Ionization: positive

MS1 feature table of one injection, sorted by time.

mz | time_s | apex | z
367.704 | 128 | 1.9e4 | 2
367.955 | 128 | 1.5e4 | -
189.123 | 128 | 1.5e4 | 1
489.937 | 128 | 1.3e4 | 3
334.112 | 128 | 1.2e4 | -
143.118 | 128 | 8.0e3 | -
180.088 | 128 | 5.6e3 | -
211.106 | 128 | 5.4e3 | -
402.219 | 128 | 4.5e3 | 2
377.690 | 128 | 3.9e3 | 2
136.075 | 128 | 3.6e3 | -
237.121 | 128 | 1.0e4 | -
331.196 | 128 | 5.4e3 | -
365.212 | 128 | 4.7e3 | 3
342.184 | 128 | 4.5e3 | -
440.164 | 128 | 4.2e3 | -
342.435 | 128 | 4.0e3 | -
301.696 | 128 | 3.9e3 | -
811.389 | 129 | 7.8e3 | 1
456.243 | 129 | 7.5e3 | -
359.208 | 129 | 5.6e3 | 3
455.905 | 129 | 4.8e3 | -
390.716 | 129 | 4.1e3 | -
653.324 | 129 | 3.9e3 | -
201.123 | 129 | 1.2e4 | -
461.253 | 129 | 1.1e4 | 2
425.175 | 129 | 9.4e3 | 2
229.118 | 129 | 7.9e3 | -
283.785 | 129 | 6.1e3 | -
272.163 | 129 | 5.8e3 | -
833.370 | 129 | 5.0e3 | 1
393.732 | 129 | 4.6e3 | -
269.113 | 129 | 4.3e3 | -
515.357 | 129 | 4.1e3 | -
220.023 | 129 | 3.8e3 | -
475.734 | 129 | 8.2e3 | 2
495.056 | 129 | 6.8e3 | -
618.570 | 129 | 5.5e3 | -
494.855 | 129 | 5.4e3 | -
495.259 | 129 | 5.2e3 | -
618.314 | 129 | 4.8e3 | -
398.884 | 129 | 4.7e3 | -
619.291 | 129 | 4.2e3 | 3
417.718 | 129 | 3.8e3 | -
464.722 | 130 | 5.1e3 | -
544.747 | 130 | 5.0e3 | 2
464.974 | 130 | 4.6e3 | -
391.227 | 130 | 4.2e3 | -
478.274 | 130 | 4.0e3 | 1
263.154 | 130 | 1.0e4 | -
416.289 | 130 | 6.8e3 | -
310.665 | 130 | 6.2e3 | 2
335.694 | 130 | 5.3e3 | -
423.225 | 130 | 5.3e3 | -
543.316 | 130 | 4.9e3 | -
315.676 | 130 | 3.8e3 | -
263.158 | 130 | 9.0e3 | -
336.194 | 130 | 5.8e3 | 2
544.997 | 130 | 4.7e3 | -
236.070 | 130 | 3.8e3 | -
343.709 | 130 | 3.7e3 | -
382.193 | 131 | 1.9e4 | 2
453.198 | 131 | 1.2e4 | 1
261.143 | 131 | 9.5e3 | -
390.204 | 131 | 6.4e3 | 3
267.166 | 131 | 4.6e3 | -
369.714 | 131 | 4.1e3 | -
384.200 | 131 | 1.4e4 | 2
389.690 | 131 | 6.3e3 | -
316.402 | 131 | 1.3e4 | 2
419.217 | 131 | 1.2e4 | 3
430.727 | 131 | 1.0e4 | 2
489.264 | 131 | 7.1e3 | 2
538.285 | 131 | 5.4e3 | 2
346.185 | 131 | 4.9e3 | -
426.859 | 131 | 3.9e3 | 3
128.019 | 132 | 1.6e4 | -
370.231 | 132 | 1.5e4 | 2
307.166 | 132 | 1.4e4 | -
623.807 | 132 | 1.0e4 | 2
650.766 | 132 | 8.5e3 | 2
409.089 | 132 | 8.3e3 | -
434.182 | 132 | 8.3e3 | 3
402.882 | 132 | 7.9e3 | -
316.653 | 132 | 7.5e3 | -
416.206 | 132 | 6.4e3 | 3
642.779 | 132 | 6.0e3 | 2
508.238 | 132 | 4.8e3 | 3
305.176 | 132 | 4.8e3 | -
628.319 | 132 | 4.5e3 | -
584.074 | 132 | 4.2e3 | -
479.226 | 132 | 4.2e3 | -
523.752 | 132 | 4.0e3 | 2
478.975 | 132 | 3.9e3 | -
418.756 | 132 | 3.9e3 | -
466.265 | 132 | 1.2e4 | 2
543.621 | 132 | 1.1e4 | 3
436.229 | 132 | 9.3e3 | 2
583.869 | 132 | 5.4e3 | -
397.206 | 132 | 4.6e3 | -
582.272 | 132 | 4.4e3 | 2
407.969 | 132 | 4.3e3 | -
490.252 | 132 | 3.8e3 | -
231.169 | 132 | 9.5e3 | -
505.235 | 132 | 7.6e3 | 2
560.291 | 132 | 6.7e3 | 2
571.275 | 132 | 4.8e3 | -
584.067 | 132 | 4.1e3 | -
504.758 | 132 | 3.8e3 | -
432.252 | 132 | 3.8e3 | -
296.662 | 132 | 1.6e4 | -
315.632 | 132 | 7.1e3 | -
374.199 | 132 | 6.6e3 | -
384.555 | 132 | 4.4e3 | 3
505.004 | 132 | 4.3e3 | -
361.172 | 132 | 3.7e3 | -
592.311 | 133 | 1.6e4 | -
448.212 | 133 | 7.5e3 | 2
404.519 | 133 | 4.4e3 | -
517.273 | 133 | 2.0e4 | 2
604.826 | 133 | 9.4e3 | 2
345.188 | 133 | 9.3e3 | 3
593.323 | 133 | 7.4e3 | 1
432.699 | 133 | 5.6e3 | -
591.308 | 133 | 5.4e3 | -
386.705 | 133 | 4.3e3 | -
332.180 | 133 | 4.1e3 | -
297.169 | 133 | 2.0e4 | 2
254.135 | 133 | 8.9e3 | -
334.159 | 133 | 7.2e3 | -
460.241 | 133 | 6.7e3 | -
173.081 | 133 | 6.7e3 | -
195.063 | 133 | 5.9e3 | -
480.245 | 133 | 4.6e3 | -
334.826 | 133 | 4.1e3 | 3
527.764 | 134 | 8.4e3 | 2
372.708 | 134 | 8.3e3 | 2
521.281 | 134 | 8.2e3 | 2
359.265 | 134 | 6.7e3 | -
384.186 | 134 | 5.0e3 | -
326.181 | 134 | 4.3e3 | -
347.860 | 134 | 4.1e3 | -
142.977 | 134 | 1.1e4 | -
585.286 | 134 | 7.9e3 | -
472.755 | 134 | 7.0e3 | 2
729.415 | 134 | 5.2e3 | 1
264.644 | 134 | 5.1e3 | -
604.363 | 134 | 4.6e3 | -
312.123 | 134 | 4.6e3 | 2
302.195 | 134 | 2.1e4 | -
302.688 | 134 | 1.7e4 | -
345.704 | 134 | 1.0e4 | 2
394.718 | 134 | 8.6e3 | -
585.292 | 134 | 6.9e3 | -
385.254 | 134 | 6.1e3 | -
546.289 | 134 | 5.2e3 | -
429.247 | 134 | 5.1e3 | 2
729.406 | 134 | 4.6e3 | 1
505.295 | 134 | 4.5e3 | -
395.227 | 134 | 4.4e3 | -
435.900 | 134 | 3.9e3 | -
485.359 | 135 | 1.1e4 | 1
540.606 | 135 | 8.9e3 | 3
424.224 | 135 | 6.4e3 | 3
519.247 | 135 | 5.6e3 | -
588.786 | 135 | 5.6e3 | 2
374.552 | 135 | 4.4e3 | -
442.277 | 135 | 4.1e3 | -
438.719 | 135 | 1.4e4 | 1
424.697 | 135 | 1.2e4 | -
296.516 | 135 | 9.9e3 | -
621.759 | 135 | 7.3e3 | -
392.203 | 135 | 5.0e3 | -
610.772 | 135 | 4.6e3 | 2
165.046 | 135 | 3.9e3 | -
323.201 | 135 | 6.3e3 | 2
415.259 | 135 | 6.1e3 | 2
296.156 | 135 | 5.6e3 | -
270.191 | 135 | 3.9e3 | -
391.227 | 136 | 1.2e4 | 3
444.703 | 136 | 9.9e3 | 2
545.288 | 136 | 8.3e3 | -
296.806 | 136 | 7.8e3 | -
645.392 | 136 | 6.9e3 | 1
291.131 | 136 | 5.2e3 | -
337.215 | 136 | 4.7e3 | -
520.269 | 136 | 3.9e3 | 2
229.155 | 136 | 1.6e4 | -
293.686 | 136 | 5.3e3 | -
184.003 | 136 | 5.2e3 | -
347.190 | 136 | 4.5e3 | 3
449.729 | 136 | 6.0e3 | -
436.216 | 136 | 5.9e3 | 2
215.093 | 136 | 5.0e3 | -
284.154 | 136 | 4.8e3 | -
139.987 | 136 | 3.7e3 | -
462.226 | 137 | 5.8e3 | -
428.260 | 137 | 4.0e3 | -
400.225 | 137 | 1.6e4 | -
457.742 | 137 | 1.1e4 | -
